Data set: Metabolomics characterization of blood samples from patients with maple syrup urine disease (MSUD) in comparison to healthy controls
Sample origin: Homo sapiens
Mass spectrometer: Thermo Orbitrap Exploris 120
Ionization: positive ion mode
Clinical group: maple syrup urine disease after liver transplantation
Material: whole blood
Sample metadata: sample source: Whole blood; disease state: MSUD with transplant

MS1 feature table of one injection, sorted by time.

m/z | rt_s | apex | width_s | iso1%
628.4998 | 156 | 3.7e5 | 7 | 31
480.4260 | 156 | 2.7e5 | 6 | -
496.4210 | 156 | 9.6e5 | 7 | 33
391.3418 | 156 | 4.0e5 | 6 | -
457.3501 | 156 | 4.0e5 | 6 | -
436.3997 | 157 | 7.3e5 | 6 | 27
84.2860 | 157 | 6.0e5 | 2 | -
501.3764 | 157 | 1.2e5 | 7 | -
392.3735 | 157 | 8.5e5 | 6 | 20
369.2975 | 157 | 4.2e5 | 6 | -
413.3238 | 157 | 4.2e5 | 6 | -
392.3453 | 157 | 1.1e5 | 7 | -
347.3156 | 157 | 1.9e5 | 7 | -
364.3422 | 157 | 9.3e5 | 7 | 21
770.0622 | 158 | 2.1e5 | 41 | -
703.5759 | 158 | 7.8e5 | 44 | -
343.2859 | 158 | 1.4e5 | 26 | -
679.3642 | 159 | 1.1e5 | 4 | -
638.3375 | 159 | 4.0e5 | 5 | 37
628.1951 | 159 | 1.8e5 | 5 | 49
643.2928 | 159 | 1.3e5 | 4 | 50
666.3689 | 160 | 7.8e5 | 4 | 40
724.5280 | 160 | 1.1e5 | 31 | -
704.5789 | 160 | 3.6e5 | 44 | -
769.5603 | 160 | 2.8e5 | 46 | -
621.3106 | 160 | 1.6e5 | 4 | -
742.5394 | 160 | 1.0e5 | 32 | -
87.0918 | 161 | 1.1e6 | 1 | -
128.1184 | 161 | 6.9e5 | 1 | -
111.0919 | 161 | 5.7e5 | 1 | -
99.0555 | 161 | 4.2e5 | 1 | -
113.1075 | 161 | 2.7e5 | 1 | -
125.1075 | 161 | 1.8e5 | 1 | -
84.0809 | 161 | 1.0e5 | 38 | -
95.0605 | 161 | 9.7e4 | 1 | -
67.0415 | 161 | 1.4e5 | 85 | -
795.6097 | 161 | 1.2e5 | 47 | -
84.2860 | 162 | 6.9e5 | 3 | -
680.4806 | 162 | 4.5e5 | 10 | 38
663.4542 | 162 | 2.5e5 | 12 | -
86.7285 | 162 | 1.8e5 | 25 | -
828.5532 | 162 | 1.3e5 | 6 | 41
685.4358 | 162 | 1.3e5 | 7 | 47
708.5120 | 162 | 7.7e5 | 13 | 49
832.5843 | 162 | 2.8e5 | 30 | 53
794.6059 | 162 | 2.1e5 | 51 | -
754.5367 | 162 | 1.8e5 | 28 | -
207.1240 | 163 | 1.8e5 | 96 | -
664.4572 | 164 | 1.1e5 | 14 | -
310.3104 | 166 | 1.6e5 | 5 | -
536.1656 | 167 | 6.1e5 | 9 | -
538.1621 | 167 | 1.7e5 | 9 | -
336.3261 | 167 | 1.1e5 | 5 | 30
684.2035 | 167 | 1.7e5 | 19 | -
537.1657 | 167 | 2.8e5 | 8 | -
84.2860 | 169 | 5.4e5 | 2 | -
116.1436 | 171 | 5.6e5 | 56 | -
524.3713 | 171 | 3.5e5 | 42 | -
525.3747 | 173 | 1.1e5 | 35 | -
80.0370 | 174 | 5.0e5 | 86 | -
207.1591 | 175 | 2.6e5 | 81 | -
87.0919 | 176 | 5.3e5 | 1 | -
83.0605 | 176 | 4.5e5 | 1 | -
128.1184 | 176 | 3.8e5 | 1 | -
97.0762 | 176 | 3.5e5 | 1 | -
111.0919 | 176 | 3.5e5 | 1 | -
99.0555 | 176 | 3.3e5 | 1 | -
113.1075 | 176 | 2.5e5 | 1 | -
123.0793 | 176 | 1.8e5 | 1 | -
84.2860 | 176 | 4.4e5 | 1 | -
84.2860 | 178 | 4.8e5 | 8 | -
69.0447 | 179 | 8.4e5 | 41 | -
83.0606 | 181 | 8.2e5 | 1 | -
87.0918 | 181 | 5.5e5 | 1 | -
128.1184 | 181 | 4.2e5 | 1 | -
97.0762 | 181 | 4.0e5 | 1 | -
111.0919 | 181 | 3.5e5 | 1 | -
113.1075 | 181 | 2.4e5 | 1 | -
251.1853 | 181 | 1.9e5 | 81 | -
123.0793 | 181 | 1.8e5 | 1 | -
151.0972 | 181 | 1.1e5 | 1 | -
95.0606 | 181 | 9.7e4 | 1 | -
768.5907 | 184 | 2.2e5 | 45 | 52
84.5100 | 184 | 1.4e5 | 47 | -
116.1435 | 188 | 4.0e5 | 2 | -
84.2860 | 188 | 4.0e5 | 4 | -
199.1261 | 188 | 1.3e5 | 78 | -
182.9851 | 189 | 2.1e5 | 12 | -
110.0202 | 190 | 2.5e5 | 12 | -
69.0447 | 190 | 9.4e5 | 11 | -
401.3414 | 190 | 3.1e5 | 6 | 30
184.9855 | 190 | 5.7e5 | 9 | -
84.2860 | 192 | 3.6e5 | 4 | -
69.0447 | 192 | 9.5e5 | 3 | -
116.1436 | 193 | 4.7e5 | 3 | -
184.9855 | 194 | 5.0e5 | 2 | -
84.2860 | 198 | 3.0e5 | 1 | -
116.1436 | 199 | 5.5e5 | 6 | -
83.0605 | 201 | 6.5e5 | 1 | -
87.0918 | 201 | 4.9e5 | 1 | -
97.0762 | 201 | 4.7e5 | 2 | -
128.1184 | 201 | 3.9e5 | 2 | -
111.0919 | 201 | 3.6e5 | 1 | -
113.1075 | 201 | 2.9e5 | 1 | -
123.0918 | 201 | 1.7e5 | 85 | -
138.1027 | 201 | 1.5e5 | 2 | -
123.0793 | 201 | 1.3e5 | 2 | -
113.0711 | 201 | 1.2e5 | 1 | -
151.0974 | 201 | 1.1e5 | 2 | -
86.0966 | 203 | 1.1e6 | 4 | -
125.0904 | 203 | 3.1e5 | 74 | -
252.2169 | 203 | 2.0e5 | 48 | -
103.1313 | 204 | 8.7e5 | 1 | -
171.1856 | 204 | 1.2e6 | 3 | -
90.9768 | 204 | 5.7e5 | 4 | -
83.0605 | 205 | 4.4e5 | 1 | -
97.0763 | 205 | 3.9e5 | 1 | -
99.0556 | 205 | 3.1e5 | 1 | -
87.0918 | 205 | 3.1e5 | 1 | -
111.0919 | 205 | 2.8e5 | 1 | -
128.1184 | 205 | 2.3e5 | 1 | -
113.1075 | 205 | 2.2e5 | 1 | -
123.0793 | 205 | 1.9e5 | 1 | -
102.1257 | 205 | 1.1e5 | 7 | -
102.1301 | 206 | 1.0e5 | 6 | -
116.1436 | 207 | 4.5e5 | 10 | -
128.1435 | 207 | 1.3e5 | 9 | -
86.0966 | 208 | 1.3e6 | 6 | 4
158.9641 | 208 | 8.6e5 | 3 | -
121.9663 | 208 | 2.2e5 | 7 | -
201.2325 | 208 | 2.0e5 | 9 | 18
103.9556 | 208 | 1.0e5 | 6 | -
83.0605 | 208 | 7.2e5 | 1 | -
97.0762 | 208 | 5.3e5 | 2 | -
87.0919 | 208 | 5.2e5 | 1 | -
111.0919 | 208 | 4.2e5 | 1 | -
99.0555 | 208 | 4.1e5 | 1 | -
113.1075 | 208 | 3.7e5 | 1 | -
123.0794 | 208 | 2.4e5 | 1 | -
72.0807 | 208 | 2.1e5 | 13 | -
174.2045 | 209 | 9.5e4 | 10 | -
118.1228 | 210 | 4.5e5 | 15 | -
190.9573 | 210 | 1.6e5 | 9 | -
86.0966 | 210 | 1.2e6 | 5 | -
168.1576 | 210 | 9.8e4 | 6 | -
158.9641 | 210 | 1.2e6 | 3 | -
173.2012 | 210 | 8.4e5 | 12 | -
143.1543 | 210 | 4.2e5 | 8 | 9
116.1072 | 210 | 4.0e5 | 92 | -
188.9576 | 210 | 1.8e5 | 9 | -
104.1072 | 211 | 2.3e5 | 17 | -
230.1444 | 211 | 1.2e5 | 11 | -
225.1346 | 211 | 9.9e4 | 13 | -
301.1621 | 211 | 9.5e4 | 11 | -
229.1410 | 212 | 1.0e6 | 13 | -
315.1778 | 212 | 1.1e5 | 12 | -
190.0199 | 212 | 1.0e5 | 12 | -
167.1543 | 212 | 8.6e5 | 7 | -
215.1254 | 212 | 3.1e5 | 14 | -
294.9389 | 213 | 6.2e5 | 9 | -
141.1387 | 213 | 1.9e5 | 8 | -
122.0966 | 213 | 1.5e5 | 6 | -
273.1672 | 213 | 4.2e5 | 41 | -
210.1965 | 213 | 1.2e5 | 4 | -
183.0376 | 213 | 1.1e5 | 14 | -
265.1771 | 214 | 4.6e5 | 5 | 15
88.0758 | 214 | 2.9e5 | 95 | -
139.1231 | 214 | 1.4e5 | 12 | -
231.1240 | 214 | 1.2e5 | 5 | -
83.0605 | 214 | 4.7e5 | 1 | -
84.5099 | 214 | 9.6e4 | 2 | -
110.0715 | 215 | 2.9e5 | 2 | -
123.0793 | 215 | 2.4e5 | 2 | -
272.1506 | 215 | 2.4e5 | 2 | 16
87.0918 | 215 | 1.5e5 | 2 | -
530.8391 | 215 | 1.4e5 | 7 | -
242.9255 | 215 | 5.9e5 | 8 | -
326.8768 | 215 | 4.9e5 | 9 | -
108.0810 | 215 | 2.4e5 | 2 | -
462.8518 | 215 | 2.0e5 | 8 | -
378.9002 | 215 | 2.0e5 | 7 | -
446.8878 | 215 | 1.8e5 | 5 | -
634.8763 | 215 | 1.3e5 | 6 | -
362.9264 | 216 | 1.0e6 | 8 | -
430.9138 | 216 | 8.2e5 | 7 | -
498.9014 | 216 | 3.9e5 | 7 | 10
566.8888 | 216 | 3.2e5 | 8 | -
310.9128 | 216 | 1.3e5 | 6 | -
217.1046 | 216 | 8.2e5 | 4 | 8
165.1135 | 216 | 7.4e5 | 5 | -
425.2146 | 216 | 5.5e5 | 21 | 24
114.0916 | 216 | 3.4e5 | 2 | -
173.0784 | 216 | 2.9e5 | 8 | -
158.0965 | 216 | 2.9e5 | 3 | -
194.1176 | 216 | 2.2e5 | 6 | -
240.1806 | 216 | 2.0e5 | 17 | -
772.2742 | 216 | 1.7e5 | 4 | 70
832.2413 | 216 | 1.3e5 | 4 | -
230.1400 | 216 | 4.6e5 | 1 | -
195.1227 | 216 | 2.9e5 | 4 | -
830.5692 | 216 | 2.2e5 | 4 | 52
876.5708 | 216 | 1.6e5 | 8 | -
820.5262 | 216 | 1.1e5 | 3 | -
84.2860 | 217 | 8.1e5 | 1 | -
816.6232 | 217 | 4.2e5 | 15 | 60
125.0711 | 217 | 2.7e5 | 3 | -
167.0927 | 217 | 2.5e5 | 1 | -
818.6391 | 217 | 1.7e5 | 15 | -
94.0653 | 217 | 1.4e5 | 1 | -
130.0612 | 217 | 1.3e5 | 1 | -
840.6229 | 217 | 1.2e5 | 4 | -
718.5399 | 217 | 1.2e6 | 1 | 41
69.0447 | 217 | 1.1e6 | 5 | -
166.0975 | 217 | 6.2e5 | 3 | -
793.5610 | 217 | 3.7e5 | 2 | 77
241.2036 | 217 | 1.8e5 | 1 | -
752.5603 | 217 | 1.4e6 | 1 | 48
734.5707 | 217 | 1.0e6 | 1 | 50
84.3975 | 217 | 1.0e6 | 1 | -
744.5558 | 217 | 1.0e6 | 1 | 59
762.5055 | 217 | 9.0e5 | 1 | 28
768.5902 | 217 | 8.9e5 | 1 | 57
832.5848 | 217 | 8.8e5 | 2 | 54
738.5060 | 217 | 8.7e5 | 1 | 50
84.5100 | 217 | 7.9e5 | 1 | -
476.2749 | 217 | 7.7e5 | 1 | -
772.5858 | 217 | 7.2e5 | 1 | 42
790.5372 | 217 | 7.0e5 | 1 | -
790.5603 | 217 | 6.9e5 | 1 | -
794.6062 | 217 | 6.8e5 | 1 | 42
794.5686 | 217 | 6.6e5 | 2 | 58
78.1755 | 217 | 6.5e5 | 1 | -
830.5522 | 217 | 6.5e5 | 1 | 46
774.5651 | 217 | 6.4e5 | 1 | 57
754.5371 | 217 | 6.1e5 | 1 | 38
482.3607 | 217 | 5.8e5 | 1 | -
711.5417 | 217 | 5.8e5 | 1 | 58
800.5804 | 217 | 5.6e5 | 1 | 47
86.7285 | 217 | 5.4e5 | 2 | -
796.5258 | 217 | 5.3e5 | 2 | 52
86.9526 | 217 | 5.2e5 | 2 | -
140.0683 | 217 | 5.2e5 | 1 | -
706.5388 | 217 | 5.2e5 | 1 | 55
788.5204 | 217 | 5.1e5 | 1 | -
782.0611 | 217 | 5.0e5 | 2 | 60
466.3294 | 217 | 5.0e5 | 1 | -
438.2979 | 217 | 4.9e5 | 1 | -
746.5118 | 217 | 4.8e5 | 1 | 45
77.9515 | 217 | 4.8e5 | 1 | -
504.3070 | 217 | 4.7e5 | 1 | -
730.5390 | 217 | 4.7e5 | 1 | 54
673.5281 | 217 | 4.7e5 | 1 | 48
742.5743 | 217 | 4.6e5 | 1 | 42
508.3763 | 217 | 4.6e5 | 1 | -
781.0534 | 217 | 4.5e5 | 2 | -
753.0539 | 217 | 4.4e5 | 1 | 149
850.5545 | 217 | 4.4e5 | 2 | 47
834.6007 | 217 | 4.4e5 | 2 | 65
792.5545 | 217 | 4.2e5 | 1 | -
87.4007 | 217 | 4.2e5 | 1 | -
827.6646 | 217 | 4.2e5 | 1 | 56
746.5716 | 217 | 4.1e5 | 1 | 45
580.3613 | 217 | 4.0e5 | 1 | -
75.0609 | 217 | 3.9e5 | 1 | -
647.5126 | 217 | 3.8e5 | 1 | -
748.5295 | 217 | 3.8e5 | 1 | 35
84.6215 | 217 | 3.8e5 | 1 | -
774.5422 | 217 | 3.7e5 | 1 | 52
87.1767 | 217 | 3.7e5 | 1 | -
812.5424 | 217 | 3.7e5 | 1 | 48
829.6809 | 217 | 3.6e5 | 1 | -
81.0529 | 217 | 3.5e5 | 1 | -
802.5965 | 217 | 3.5e5 | 1 | 75
770.0621 | 217 | 3.4e5 | 2 | -
650.4397 | 217 | 3.4e5 | 1 | -
510.3556 | 217 | 3.3e5 | 1 | -
772.5259 | 217 | 3.3e5 | 1 | 65
784.0772 | 217 | 3.3e5 | 2 | -
825.6491 | 217 | 3.2e5 | 1 | 57
778.5760 | 217 | 3.2e5 | 1 | -
614.3410 | 217 | 3.1e5 | 1 | -
776.5805 | 217 | 3.1e5 | 1 | -
858.5823 | 217 | 3.0e5 | 1 | -
771.0703 | 217 | 2.9e5 | 2 | -
800.5434 | 217 | 2.9e5 | 2 | 47
744.5911 | 217 | 2.9e5 | 1 | 50
751.5730 | 217 | 2.8e5 | 1 | -
678.4707 | 217 | 2.8e5 | 1 | 44
773.5536 | 217 | 2.7e5 | 2 | -
798.5631 | 217 | 2.7e5 | 1 | -
816.5764 | 217 | 2.7e5 | 1 | -
778.5371 | 217 | 2.6e5 | 2 | 55
766.5749 | 217 | 2.6e5 | 2 | 60
814.5220 | 217 | 2.6e5 | 1 | -
78.2870 | 217 | 2.5e5 | 1 | -
796.5479 | 217 | 2.4e5 | 1 | -
826.5957 | 217 | 2.3e5 | 1 | -
136.0618 | 217 | 2.3e5 | 1 | -
788.5452 | 217 | 2.2e5 | 1 | 70
184.0734 | 217 | 2.1e5 | 1 | -
606.3773 | 217 | 2.0e5 | 1 | -
722.5120 | 217 | 2.0e5 | 1 | -
824.5799 | 217 | 2.0e5 | 1 | -
874.5553 | 217 | 1.9e5 | 4 | 73
816.5364 | 217 | 1.9e5 | 1 | -
87.0642 | 217 | 1.9e5 | 1 | -
87.5122 | 217 | 1.9e5 | 1 | -
872.5394 | 217 | 1.8e5 | 4 | -
728.5209 | 217 | 1.7e5 | 1 | -
856.5687 | 217 | 1.7e5 | 1 | -
807.0692 | 217 | 1.7e5 | 4 | 76
812.5206 | 217 | 1.7e5 | 1 | -
752.0460 | 217 | 1.6e5 | 1 | -
739.0392 | 217 | 1.6e5 | 1 | 96
87.2882 | 217 | 1.5e5 | 1 | -
916.5265 | 217 | 1.4e5 | 11 | -
89.8432 | 217 | 1.3e5 | 1 | -
797.5894 | 217 | 1.3e5 | 1 | -
849.6458 | 217 | 1.3e5 | 1 | -
282.2792 | 217 | 1.2e5 | 2 | -
189.6441 | 217 | 1.1e5 | 1 | -
502.2919 | 217 | 1.2e6 | 1 | 23
848.5396 | 217 | 1.0e6 | 2 | 44
430.9138 | 217 | 8.8e5 | 1 | -
530.3243 | 217 | 5.0e5 | 1 | -
520.3400 | 217 | 4.8e5 | 1 | -
544.3379 | 217 | 4.8e5 | 1 | -
828.5532 | 217 | 4.7e5 | 2 | 32
772.5494 | 217 | 3.3e5 | 1 | -
464.3135 | 217 | 3.0e5 | 1 | -
586.3097 | 217 | 2.6e5 | 1 | -
478.2932 | 217 | 2.6e5 | 1 | -
122.0813 | 217 | 2.3e5 | 1 | -
86.8400 | 217 | 2.0e5 | 1 | -
352.2910 | 217 | 2.0e5 | 2 | -
822.5640 | 217 | 1.9e5 | 1 | -
216.9228 | 217 | 1.8e5 | 3 | -
528.3089 | 217 | 1.8e5 | 1 | -
564.3665 | 217 | 1.7e5 | 1 | -
214.2278 | 217 | 1.6e5 | 2 | -
79.0291 | 217 | 1.6e5 | 1 | -
84.5091 | 217 | 1.5e5 | 1 | -
636.4243 | 217 | 1.5e5 | 1 | -
765.5580 | 217 | 1.5e5 | 1 | 104
100.1123 | 218 | 1.1e6 | 2 | -
562.3332 | 218 | 9.8e5 | 2 | 51
380.2561 | 218 | 8.7e5 | 2 | 23
382.2717 | 218 | 7.9e5 | 2 | 17
546.2828 | 218 | 5.8e5 | 1 | -
84.0809 | 218 | 5.3e5 | 2 | -
367.9913 | 218 | 4.5e5 | 1 | -
342.2779 | 218 | 3.3e5 | 3 | 40
541.3279 | 218 | 2.9e5 | 1 | 72
343.2858 | 218 | 2.9e5 | 3 | 48
329.2700 | 218 | 2.2e5 | 5 | 38
548.3176 | 218 | 5.4e5 | 3 | 81
200.9724 | 218 | 3.1e5 | 6 | -
526.3141 | 218 | 2.6e5 | 1 | -
224.9885 | 218 | 2.3e5 | 3 | -
552.3035 | 218 | 1.4e5 | 1 | -
94.5457 | 218 | 1.4e6 | 2 | -
94.5469 | 218 | 5.7e5 | 2 | -
330.9159 | 218 | 4.9e5 | 2 | -
308.0911 | 218 | 4.6e5 | 3 | -
291.8898 | 218 | 4.1e5 | 1 | -
406.7480 | 218 | 2.7e5 | 2 | 75
90.0074 | 218 | 2.6e5 | 2 | -
114.0167 | 219 | 1.4e6 | 2 | -
132.0353 | 219 | 1.2e6 | 2 | -
143.9590 | 219 | 1.1e6 | 2 | -
100.0142 | 219 | 9.8e5 | 2 | -
159.9692 | 219 | 9.0e5 | 2 | -
167.9864 | 219 | 8.8e5 | 2 | -
101.5090 | 219 | 8.8e5 | 2 | -
188.9785 | 219 | 8.8e5 | 2 | -
226.0121 | 219 | 8.6e5 | 2 | -
114.5585 | 219 | 8.2e5 | 2 | -
273.9169 | 219 | 7.8e5 | 2 | -
83.5359 | 219 | 7.6e5 | 2 | -
123.0405 | 219 | 7.5e5 | 2 | -
271.9165 | 219 | 7.2e5 | 2 | -
119.5280 | 219 | 6.8e5 | 2 | -
142.9912 | 219 | 6.4e5 | 2 | -
161.9696 | 219 | 6.0e5 | 2 | -
133.5301 | 219 | 5.3e5 | 2 | -
88.5091 | 219 | 4.9e5 | 2 | -
118.5278 | 219 | 4.9e5 | 2 | -
952.8568 | 219 | 4.8e5 | 2 | -
180.9898 | 219 | 4.5e5 | 2 | -
145.9544 | 219 | 4.4e5 | 2 | -
715.0612 | 219 | 4.3e5 | 2 | -
110.5190 | 219 | 4.2e5 | 3 | -
92.5036 | 219 | 4.1e5 | 1 | -
289.8893 | 219 | 4.0e5 | 2 | -
332.9165 | 219 | 3.9e5 | 2 | -
91.0086 | 219 | 3.9e5 | 2 | -
228.0075 | 219 | 3.9e5 | 2 | -
163.9906 | 219 | 3.8e5 | 2 | -
660.0566 | 219 | 3.8e5 | 4 | -
334.9117 | 219 | 3.7e5 | 1 | -
